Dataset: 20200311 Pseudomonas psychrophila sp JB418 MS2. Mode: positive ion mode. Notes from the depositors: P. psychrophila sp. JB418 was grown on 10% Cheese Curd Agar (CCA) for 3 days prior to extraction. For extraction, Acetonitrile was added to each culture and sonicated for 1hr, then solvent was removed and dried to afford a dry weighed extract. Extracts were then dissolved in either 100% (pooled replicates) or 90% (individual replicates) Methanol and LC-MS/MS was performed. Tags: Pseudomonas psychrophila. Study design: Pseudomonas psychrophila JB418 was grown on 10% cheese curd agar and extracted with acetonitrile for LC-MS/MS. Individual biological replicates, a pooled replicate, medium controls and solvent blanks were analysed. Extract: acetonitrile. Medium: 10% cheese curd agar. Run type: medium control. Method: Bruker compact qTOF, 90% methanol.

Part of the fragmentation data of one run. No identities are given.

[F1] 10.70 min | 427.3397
427.3391[100]
425.2911[15]
341.2390[11]
341.1142[11]
333.1659[13]
316.1245[18]
315.1222[30]
311.2917[40]
309.2845[13]
301.1588[24]
301.1392[14]
301.0720[11]
300.0289[13]
292.8737[11]
256.2698[13]
203.1273[21]
198.0327[17]
190.0001[14]
189.0165[42]
187.0242[12]
185.1237[25]
184.0290[19]
174.8925[11]
171.0089[19]
169.0078[16]
167.1055[24]
161.0087[17]
155.9863[13]

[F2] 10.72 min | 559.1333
559.1265[100]
491.3255[15]
432.0890[11]
393.2669[15]
374.7473[11]
359.0551[10]
358.1935[11]
358.1395[12]
358.0730[11]
351.7042[13]
347.9734[11]
320.2612[16]
318.2697[11]
316.0598[10]
313.2861[14]
290.8451[11]
279.2156[12]
246.8186[14]
234.0448[18]
229.8086[10]
225.0617[16]
207.0332[14]
189.8776[10]
186.1634[11]
162.0972[11]
161.8777[15]
159.0504[22]
154.0032[10]

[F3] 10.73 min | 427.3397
427.3372[100]
425.2741[7]
349.2185[5]
328.1692[7]
316.1303[15]
315.1186[63]
311.2989[30]
309.3142[5]
309.2724[9]
302.1386[8]
301.1426[20]
261.1526[6]
240.2264[6]
239.0590[6]
235.1565[6]
227.2042[6]
226.0668[8]
190.0201[10]
189.0149[26]
188.0115[7]
174.0510[6]
172.1027[8]
170.9996[9]
169.0112[6]
167.1256[9]
167.1026[40]
161.9917[6]
152.0040[6]

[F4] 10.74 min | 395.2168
239.0653[16]
203.0223[30]
201.0209[25]
199.0044[41]
193.0452[19]
191.0037[32]
189.0113[100]
187.0278[28]
186.9842[26]
185.0105[24]
184.9846[63]
179.0025[16]
177.0018[24]
174.9888[86]
173.0098[50]
170.9973[61]
169.0308[21]
169.0023[26]
167.0415[19]
161.0044[22]
158.9991[51]
157.0165[19]
156.9896[31]
155.0392[21]
155.0234[21]
152.9754[21]
150.9769[23]
145.0218[31]

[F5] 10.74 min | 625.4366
623.3790[12]
541.2614[12]
469.4748[12]
452.2905[11]
431.0023[13]
405.1283[21]
387.2511[14]
374.1883[12]
353.3239[12]
352.2806[11]
352.1851[11]
347.2172[13]
343.1982[12]
336.1677[14]
332.2164[14]
310.1725[29]
278.9911[12]
259.8636[16]
254.0950[11]
248.1710[14]
237.0484[12]
188.0083[14]
185.0836[14]
184.0755[100]
179.9923[14]
174.0276[16]
163.0141[14]
160.1334[17]

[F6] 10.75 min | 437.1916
437.1875[100]
348.2077[16]
331.1789[17]
315.1614[19]
313.1596[30]
257.0933[20]
245.0916[14]
213.0462[23]
211.0739[17]
199.0054[15]
191.0016[25]
189.0081[28]
188.0142[30]
186.0025[16]
185.0069[26]
184.9801[14]
177.0057[21]
174.9947[38]
173.9833[20]
173.0100[28]
170.9972[20]
170.0044[30]
160.0028[14]
159.9747[38]
158.9925[20]
154.0180[16]
152.9942[19]
150.9811[21]

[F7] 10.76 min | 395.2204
347.1811[23]
205.0342[28]
203.0221[44]
201.0204[49]
199.0228[76]
198.9984[59]
191.0214[48]
189.0040[77]
186.9830[51]
185.0177[43]
184.9895[41]
181.0513[34]
179.0369[24]
176.9934[34]
174.9913[100]
173.0286[38]
173.0099[66]
171.0006[65]
169.0125[25]
167.0357[33]
167.0033[24]
162.9992[29]
158.9978[37]
155.0113[44]
153.0010[27]
149.0104[23]
147.0128[24]
145.0231[59]

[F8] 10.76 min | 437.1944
437.1891[100]
331.1702[21]
317.0537[16]
315.1816[16]
243.0890[22]
203.0205[28]
200.0820[16]
191.0467[14]
190.9976[14]
190.0105[16]
189.0053[39]
187.0173[17]
185.0092[27]
184.0190[21]
181.0482[16]
177.0075[16]
174.9897[27]
174.0208[18]
173.9956[36]
173.0129[40]
169.9978[19]
169.0270[15]
168.0051[24]
160.9918[14]
159.9822[32]
159.0291[18]
156.0244[18]
145.0166[23]

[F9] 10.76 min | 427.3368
427.3397[100]
425.5019[4]
425.3317[6]
425.2763[5]
414.9575[5]
387.2569[4]
369.0554[4]
318.7929[4]
317.0899[5]
317.0688[4]
315.1201[15]
311.2927[9]
309.2812[13]
303.2149[4]
302.1656[5]
301.1394[9]
300.8889[4]
281.0849[4]
280.9119[5]
238.0734[4]
203.1393[6]
189.0147[9]
188.0104[5]
184.0199[7]
179.9839[3]
155.1196[4]
155.0110[5]
151.9393[4]

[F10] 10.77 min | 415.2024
413.3785[21]
413.3279[100]
372.2577[7]
355.1939[7]
353.2300[10]
324.7906[7]
313.2357[8]
302.2501[10]
299.0500[8]
297.3195[8]
297.0880[8]
295.1841[7]
249.0119[6]
226.0673[8]
225.1769[9]
224.0505[10]
214.9794[7]
211.1028[6]
209.0907[7]
206.9677[8]
206.0437[10]
202.0518[9]
198.0461[7]
198.0124[6]
196.8703[6]
174.0143[8]
172.1194[9]
165.0844[7]

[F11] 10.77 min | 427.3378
427.3372[100]
417.1803[4]
369.1906[4]
368.2187[4]
342.2733[4]
330.0819[5]
317.1695[4]
316.1289[9]
315.1371[7]
311.3214[7]
311.2928[7]
308.1921[4]
301.1414[5]
298.8543[5]
286.9458[4]
281.0892[5]
240.9506[4]
226.0818[4]
207.0657[5]
203.1253[4]
198.0415[5]
194.0326[5]
189.0167[11]
183.0604[4]
178.1650[4]
167.1075[9]
153.0741[4]
149.1497[4]

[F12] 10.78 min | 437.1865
367.1918[30]
331.1685[37]
313.1686[41]
311.1247[30]
310.1573[40]
224.1239[39]
220.0268[24]
215.0150[31]
203.0188[49]
202.0609[25]
202.0258[41]
191.0053[27]
188.0131[87]
184.0143[59]
182.9731[26]
182.0228[24]
177.0083[56]
175.0037[44]
173.9920[97]
173.0082[38]
170.0011[64]
168.0616[31]
160.0175[34]
159.9812[100]
158.9914[41]
157.9687[34]
155.9897[37]
151.9893[35]

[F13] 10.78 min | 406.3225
365.8652[42]
334.2358[63]
293.1342[48]
275.1614[40]
259.2268[66]
252.1308[44]
241.0947[40]
237.0626[44]
232.0974[51]
226.0590[39]
225.1613[41]
219.8799[42]
211.1971[53]
205.1684[42]
203.0882[63]
202.0266[43]
197.8926[41]
196.1118[76]
195.1200[46]
186.0845[39]
185.9996[40]
184.9910[39]
181.0556[42]
177.0205[67]
174.0124[64]
171.0555[56]
163.0150[49]
149.0237[100]

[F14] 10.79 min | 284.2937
284.2965[100]
282.2107[8]
241.2823[6]
240.2655[17]
238.2702[13]
235.9227[8]
228.8964[9]
226.2142[9]
220.8636[7]
210.8820[14]
206.8929[6]
197.0077[6]
195.8860[9]
194.7806[7]
192.8771[15]
190.8665[9]
184.2088[7]
184.1764[6]
181.1612[12]
172.1721[9]
170.1951[6]
167.1369[6]
166.9844[7]
165.1662[6]
164.1491[9]
152.0699[8]
150.1343[6]
149.1355[22]

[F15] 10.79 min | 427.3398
427.3400[100]
424.3725[3]
381.9753[4]
355.1136[4]
315.1247[14]
311.2896[16]
301.1273[11]
289.2582[4]
268.1027[3]
266.9896[3]
261.0809[3]
251.0638[3]
249.0364[3]
215.1192[5]
201.0467[6]
192.8974[4]
189.0130[13]
187.0486[3]
183.0463[4]
174.0001[4]
172.0328[3]
170.0364[3]
169.9759[7]
159.1320[3]
155.9998[3]
150.0872[4]
149.9679[3]
148.0128[3]

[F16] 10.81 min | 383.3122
383.3115[100]
354.2479[28]
338.3379[45]
325.3401[32]
324.3394[35]
303.2306[26]
281.1693[44]
275.0840[50]
243.1287[26]
240.2326[28]
238.0121[34]
216.9793[28]
216.1586[26]
200.0543[26]
192.9383[28]
191.1726[33]
188.0258[26]
181.9652[35]
179.9409[29]
178.9382[45]
177.8966[36]
176.0005[35]
174.0034[37]
170.1558[26]
167.0386[38]
157.0109[26]
156.1325[40]
149.9747[55]

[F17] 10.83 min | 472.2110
429.2736[20]
367.8272[27]
282.1538[21]
270.0305[22]
262.0163[20]
257.1570[21]
240.0769[22]
234.0387[44]
225.0736[20]
222.0187[41]
212.0912[21]
205.9859[19]
204.0155[46]
202.9969[20]
198.0303[21]
191.9738[40]
188.0303[30]
184.0235[25]
178.9980[23]
177.9931[21]
173.1188[27]
172.1377[29]
172.1136[100]
160.9936[23]
159.0744[19]
157.9991[39]
156.0079[19]
145.9675[27]

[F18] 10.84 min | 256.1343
246.9922[45]
225.8943[48]
219.0450[53]
219.0203[74]
217.0154[78]
212.1592[42]
205.0168[99]
202.0295[54]
192.0368[46]
190.9940[72]
189.9973[47]
189.0209[52]
187.0002[70]
179.0050[90]
172.9635[53]
171.9868[41]
170.9895[46]
167.1406[39]
163.0055[77]
161.9971[39]
160.9891[66]
159.9931[95]
157.0907[41]
156.9694[53]
154.0035[55]
149.0134[55]
146.9778[100]
145.9795[92]

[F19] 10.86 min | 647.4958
645.4869[7]
556.1727[5]
549.0037[5]
545.5116[5]
520.8892[5]
505.3537[6]
465.0892[5]
434.9751[5]
396.0795[5]
395.2757[6]
389.2999[5]
385.8848[5]
375.2564[5]
366.2612[5]
351.2036[7]
314.2590[5]
292.0937[5]
285.2397[7]
233.0702[5]
202.0210[9]
200.0626[7]
184.0749[100]
181.1063[7]
174.0400[6]
156.9883[6]
152.9967[5]
145.9599[5]
145.0967[7]

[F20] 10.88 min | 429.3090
427.3398[100]
427.2490[12]
395.8672[5]
381.1154[4]
316.1152[6]
315.1179[16]
312.2904[8]
311.2968[39]
302.1499[4]
301.1513[11]
294.0469[4]
254.1417[4]
228.0528[5]
204.0422[4]
189.0167[9]
184.0712[4]
176.0038[6]
174.0125[5]
172.0068[5]
171.0078[11]
168.1133[4]
157.9973[4]
156.0116[7]
155.0734[4]
155.0000[9]
149.0230[4]

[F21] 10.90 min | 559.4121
559.4202[100]
557.4117[4]
538.2054[4]
504.3864[4]
417.0690[4]
380.9260[4]
353.2095[3]
339.3018[4]
315.1136[6]
311.1485[4]
305.2591[4]
286.9874[4]
280.2578[3]
269.1056[5]
260.1442[4]
256.0898[3]
254.9949[4]
248.2480[7]
247.9513[4]
247.1968[5]
231.0486[4]
207.9832[4]
181.0326[3]
181.0068[4]
171.0184[4]
167.0119[6]
149.9938[3]
147.0621[4]

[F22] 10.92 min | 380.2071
217.0367[15]
213.0198[16]
203.0202[31]
201.0254[15]
199.0524[16]
199.0222[55]
195.0670[22]
191.0069[15]
189.0060[56]
187.0064[24]
186.0131[19]
185.0098[100]
184.9883[32]
181.0496[21]
174.9926[41]
172.9893[15]
171.0318[20]
170.9972[62]
169.0306[22]
169.0087[19]
167.0393[26]
167.0119[17]
165.0006[15]
157.0087[26]
154.9938[18]
153.0212[16]
150.9810[21]
145.0166[39]

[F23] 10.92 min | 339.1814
337.2542[100]
337.2024[23]
337.1002[19]
329.0636[17]
321.3286[26]
297.2905[21]
296.2880[41]
291.3275[17]
285.9100[16]
266.8592[16]
258.8651[24]
254.2430[16]
247.2363[16]
226.2211[32]
226.0312[16]
209.1005[17]
198.8666[16]
190.9995[18]
181.0538[30]
169.0145[17]
167.1418[25]
162.9955[21]
159.1127[16]
152.1190[15]
151.8661[16]
151.1472[16]
149.1316[16]
148.0125[18]

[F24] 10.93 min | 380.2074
203.0208[37]
201.0286[24]
199.0301[29]
199.0083[36]
197.0647[26]
195.0674[24]
189.0064[100]
187.0030[51]
185.0131[78]
184.9879[46]
181.0563[54]
174.9934[55]
171.0291[22]
170.9908[49]
169.0095[47]
167.0402[29]
167.0070[35]
164.9924[24]
159.9940[21]
157.0181[44]
156.9903[25]
155.0143[41]
154.9968[32]
153.0183[41]
152.9876[26]
150.9811[24]
145.0198[32]
144.9878[23]

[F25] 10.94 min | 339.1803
337.2574[58]
337.2314[47]
337.0952[67]
321.3277[32]
304.3046[27]
298.3443[30]
297.3216[34]
296.2963[100]
282.2769[45]
270.2375[26]
254.8840[30]
233.2390[34]
228.0727[34]
223.2123[27]
221.1106[28]
212.2025[26]
199.0260[45]
193.0503[27]
191.1833[28]
184.9881[33]
175.0009[43]
169.0139[26]
165.8636[32]
163.1534[45]
156.9886[38]
154.0396[32]
153.1365[34]
151.1448[33]

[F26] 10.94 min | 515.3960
515.3898[100]
513.5219[16]
496.2242[6]
495.2350[10]
381.0558[6]
371.1909[7]
331.0900[6]
318.2544[6]
313.1540[6]
311.2964[5]
286.8858[6]
284.2646[19]
283.2661[25]
280.8645[6]
257.2639[24]
256.2914[10]
256.2573[12]
250.8254[6]
241.2767[7]
238.1045[9]
234.0594[6]
233.1830[6]
232.0473[6]
229.2331[12]
228.2392[8]
173.1270[5]
149.1310[6]
147.0885[6]

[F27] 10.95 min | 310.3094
297.1204[8]
296.1366[7]
270.2786[15]
268.3024[16]
254.2543[11]
244.8817[6]
239.2665[6]
225.9806[8]
220.9057[7]
220.0531[7]
218.9921[7]
218.0465[8]
217.1916[7]
211.1629[7]
210.8788[11]
204.0870[17]
200.8537[13]
182.9892[7]
182.0758[7]
176.8999[8]
164.8741[21]
163.1483[6]
162.9215[6]
161.0973[100]
154.1200[6]
153.8730[9]
150.1416[7]
149.1295[7]

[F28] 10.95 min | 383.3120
383.3148[100]
341.1452[8]
291.9060[11]
288.1608[8]
282.0985[8]
281.1188[10]
231.0627[9]
215.0322[8]
204.0149[8]
193.8775[8]
191.0095[10]
189.0512[8]
189.0034[13]
188.0143[11]
186.9806[7]
186.0438[12]
184.0313[11]
177.9832[9]
176.9852[10]
174.9898[12]
164.9815[9]
159.9815[9]
155.0144[14]
154.9898[8]
154.0013[7]
151.0066[8]
147.0855[9]
147.0175[7]

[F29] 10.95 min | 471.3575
469.3515[29]
433.1471[12]
416.1578[11]
407.6978[11]
382.7773[13]
377.1977[11]
359.2512[11]
355.1689[11]
333.1823[11]
310.2328[12]
286.0559[11]
266.1227[11]
231.1459[11]
219.2305[14]
203.1926[10]
198.1793[10]
189.1114[13]
189.0705[15]
187.1501[17]
183.9040[10]
173.1163[34]
172.1190[100]
168.8946[10]
166.0903[12]
165.8692[15]
165.0853[12]
149.0611[11]
149.0039[14]

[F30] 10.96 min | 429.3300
427.3401[100]
427.2736[13]
427.2363[8]
387.2803[5]
317.1384[6]
316.1192[7]
315.1163[16]
311.2947[57]
309.2769[10]
301.1401[12]
286.0041[5]
280.9629[6]
256.2666[7]
237.0208[5]
235.0599[5]
214.0565[6]
207.0219[5]
203.0479[7]
193.0208[9]
192.0268[8]
189.0111[10]
187.0365[6]
187.0108[5]
185.0237[5]
166.0769[5]
163.0356[5]
158.0140[7]
153.0417[5]

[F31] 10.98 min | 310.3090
270.2989[21]
270.2755[32]
268.3020[22]
253.9520[10]
218.8972[13]
217.9220[11]
214.8604[13]
208.8966[10]
204.0837[17]
203.0004[10]
198.9952[10]
187.8831[15]
180.9735[11]
179.1796[10]
178.1217[9]
177.0151[14]
173.0213[19]
167.1400[17]
167.0372[12]
166.0318[19]
164.1469[13]
162.0980[12]
161.0975[100]
155.0892[10]
155.0594[10]
153.1887[12]
153.1515[13]
149.1334[15]

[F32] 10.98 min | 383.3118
383.3104[100]
325.3290[3]
324.3404[3]
308.2899[2]
268.2904[2]
251.0856[2]
249.0564[3]
236.0563[2]
224.0750[2]
215.0487[2]
215.0252[2]
211.0293[2]
211.0029[2]
205.0133[2]
192.0300[2]
191.0406[2]
189.0955[2]
188.0291[2]
185.9996[2]
185.1551[3]
183.0315[3]
174.0244[3]
169.0351[2]
165.0594[2]
160.9721[2]
160.0728[2]
159.0148[7]
152.9606[3]

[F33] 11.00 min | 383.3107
383.3123[100]
377.1591[2]
324.3300[2]
255.0672[2]
242.0609[2]
231.0352[4]
226.0660[2]
201.9398[2]
188.0136[4]
187.0467[2]
187.0094[2]
184.9841[2]
184.0389[4]
180.9807[2]
178.9328[4]
175.0141[2]
174.0106[3]
173.0375[3]
169.0072[3]
167.0197[2]
166.0079[3]
164.0065[3]
158.9876[3]
158.1148[2]
158.0158[2]
147.0240[2]
145.0326[2]
144.9976[2]

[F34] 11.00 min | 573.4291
573.4302[100]
571.5291[8]
571.4053[6]
570.8734[5]
433.7815[5]
432.3979[6]
404.2243[5]
386.4220[6]
371.8913[5]
365.1433[6]
350.1606[7]
347.1517[5]
345.1985[7]
330.9436[6]
313.8895[6]
311.2619[5]
299.0003[6]
259.2047[8]
247.1937[8]
243.0816[5]
233.1870[8]
222.0746[6]
195.1196[6]
179.0691[5]
174.8752[5]
165.0953[9]
146.0251[6]
144.9918[5]

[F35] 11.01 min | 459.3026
457.3457[100]
457.2838[18]
439.1642[3]
399.7607[4]
315.1467[4]
309.2710[3]
295.0749[3]
294.1420[4]
287.2821[3]
242.1612[6]
208.0979[3]
205.0080[3]
204.9380[4]
189.0073[3]
184.9861[5]
174.0260[3]
172.1178[3]
151.0061[3]
148.9906[4]
145.9625[4]

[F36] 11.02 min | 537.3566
535.3739[26]
528.8056[21]
426.8029[39]
408.7878[46]
397.7908[22]
381.8012[20]
363.7928[70]
356.1906[21]
336.7963[20]
319.7974[41]
318.7982[21]
311.2944[59]
298.8668[20]
283.2635[21]
282.2944[37]
257.1041[21]
256.2603[100]
247.2395[22]
246.8084[42]
218.8682[22]
217.8150[26]
217.7952[19]
200.8011[19]
199.7929[43]
190.8714[55]
189.0163[23]
173.0965[22]
172.8606[70]

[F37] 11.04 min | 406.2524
406.2527[100]
392.2307[2]
391.2209[3]
390.2189[6]
352.9393[1]
293.1506[1]
272.1385[1]
211.1391[2]
210.1226[1]
206.0343[1]
197.1132[2]
196.1113[26]
194.0962[1]
182.0895[2]
181.0936[3]
180.0842[6]
179.0928[3]
178.0771[5]
175.1422[1]
174.1313[1]
167.0852[1]
166.0617[1]
165.0685[3]
165.0172[1]
163.0158[1]
153.0707[1]
152.0580[2]
149.0272[1]

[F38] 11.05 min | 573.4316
573.4357[100]
571.3882[4]
570.9175[5]
549.0596[5]
370.3620[4]
342.0279[4]
334.1034[6]
328.7176[5]
318.2495[5]
313.8806[4]
313.0222[4]
298.2520[6]
286.9188[4]
280.0406[5]
278.8378[4]
277.7666[4]
259.1776[5]
248.7921[4]
244.9224[5]
227.8860[5]
223.1606[4]
191.8751[4]
187.0126[5]
175.0895[4]
172.9688[5]
169.1238[4]
150.9937[5]
145.0906[5]

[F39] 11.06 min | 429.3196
429.3175[100]
427.3378[13]
427.2960[2]
427.2624[3]
427.2288[2]
367.1496[2]
317.1560[2]
317.1254[2]
316.1179[2]
315.1187[2]
312.2944[3]
311.2979[15]
309.8000[2]
309.2752[2]
301.1523[2]
256.2670[2]
189.0114[3]
171.9992[2]
171.0053[3]
170.0127[2]
167.1053[2]
158.0153[2]
155.0174[3]
145.9949[2]

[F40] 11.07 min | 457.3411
455.3373[100]
170.0045[94]
160.0966[100]

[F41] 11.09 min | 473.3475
473.3450[100]
471.3616[11]
471.3193[3]
288.0258[2]
283.0269[2]
174.1083[4]
173.1398[3]
173.1186[7]
172.1163[37]
153.9507[2]

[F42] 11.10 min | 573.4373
573.4352[100]
571.2953[12]
430.8290[6]
393.0349[5]
352.9986[6]
321.1821[6]
307.7002[6]
261.9951[5]
233.1945[5]
193.2035[7]
172.1155[5]
165.0956[6]

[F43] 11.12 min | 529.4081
529.4097[100]
527.2543[8]
367.2072[5]
296.9847[4]
283.2796[5]
277.2420[7]
277.2161[6]
181.0093[4]
163.0135[4]
150.9579[4]

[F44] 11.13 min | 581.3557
579.6865[59]
578.6393[73]
402.2240[60]
381.3220[70]
316.1216[53]
225.1558[57]
199.0072[67]
184.0792[100]
171.0409[66]
168.0606[55]
149.1354[93]

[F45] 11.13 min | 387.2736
385.2971[100]
385.2191[5]
368.3827[5]
357.1346[3]
338.4060[4]
326.1183[3]
320.2861[3]
297.1542[4]
296.3198[3]
282.2801[6]
260.8888[4]
259.9169[4]
214.1921[4]
214.0385[3]
211.9607[3]
204.0293[4]
201.9684[4]
201.9453[8]
199.0012[4]
190.9882[3]
185.0374[4]
173.0090[4]
172.1190[26]
170.1615[3]
159.8847[3]
153.0078[3]
149.0321[4]
148.1163[4]

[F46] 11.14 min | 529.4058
529.4059[100]
444.1288[3]
442.2327[3]
434.2312[3]
415.2331[3]
403.2476[3]
387.2899[3]
347.3129[3]
341.0831[3]
337.1964[3]
320.2595[3]
308.9730[3]
304.0888[4]
297.9589[3]
285.2494[4]
283.1523[3]
282.2874[3]
272.9602[3]
267.8055[3]
237.1348[3]
233.9534[3]
226.8216[3]
209.9315[3]
207.0211[3]
191.0190[3]
173.0093[3]
165.9788[3]
144.9786[3]

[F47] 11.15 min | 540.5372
540.5300[59]
538.3821[3]
538.3375[13]
537.3192[2]
359.0349[2]
351.2056[2]
314.3918[2]
313.3116[4]
312.3002[20]
311.2924[69]
302.3300[4]
289.0346[3]
285.2983[20]
284.2973[45]
283.2613[30]
283.0508[2]
282.2815[3]
274.2704[6]
267.0277[2]
266.1754[2]
257.2651[12]
256.2621[100]
230.2424[2]
199.9951[2]
173.0970[2]
171.9703[2]
169.1990[2]
156.1389[2]

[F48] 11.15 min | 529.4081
529.4069[100]
527.3248[4]
466.2886[3]
459.2430[4]
435.2587[3]
354.0684[3]
353.1789[3]
346.2066[3]
322.9785[3]
317.1918[4]
313.2740[4]
305.2292[5]
302.2401[3]
301.2415[3]
297.1093[3]
277.7437[3]
273.0205[3]
265.1792[3]
262.2344[3]
244.0582[5]
233.9490[3]
203.0090[4]
201.0065[3]
177.9364[3]
157.0099[3]
149.0966[3]
147.0095[3]
145.9828[3]

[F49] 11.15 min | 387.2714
385.6678[4]
385.2892[100]
356.2014[3]
339.2834[3]
302.9888[3]
296.2538[4]
276.1750[4]
275.9966[3]
267.2557[3]
265.2691[4]
251.1124[3]
237.1142[6]
237.0352[3]
233.0652[3]
232.1225[3]
209.0857[3]
209.0269[3]
203.9312[4]
189.0132[3]
187.0378[5]
185.0641[3]
182.9242[3]
177.0919[3]
172.1161[17]
152.9999[4]
150.1322[3]
147.0454[3]
146.9577[4]

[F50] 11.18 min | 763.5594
763.5500[100]
667.5018[5]
623.4978[5]
575.6041[5]
551.4665[5]
462.7083[5]
447.3047[6]
424.8713[5]
415.0725[4]
410.7265[4]
397.3635[4]
387.0256[5]
380.1774[5]
347.2253[5]
339.3186[5]
337.8293[5]
320.2514[6]
318.2429[5]
317.2815[6]
312.0250[4]
296.8710[5]
290.1045[5]
279.0596[5]
190.0381[6]
185.0753[19]
184.0767[60]
172.1160[6]
164.0114[5]

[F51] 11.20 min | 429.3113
374.2143[35]
364.2632[26]
356.2805[32]
329.1751[25]
316.1227[26]
315.1206[29]
312.3020[84]
311.2871[100]
309.2880[41]
287.9756[30]
271.0823[25]
254.0413[28]
239.0057[28]
217.9872[27]
215.9695[38]
203.0381[29]
200.0229[31]
197.0524[45]
190.0156[38]
189.0182[40]
185.0088[29]
180.1366[25]
178.9775[25]
177.0047[40]
167.1026[52]
162.0063[25]
157.0279[25]
149.1369[27]
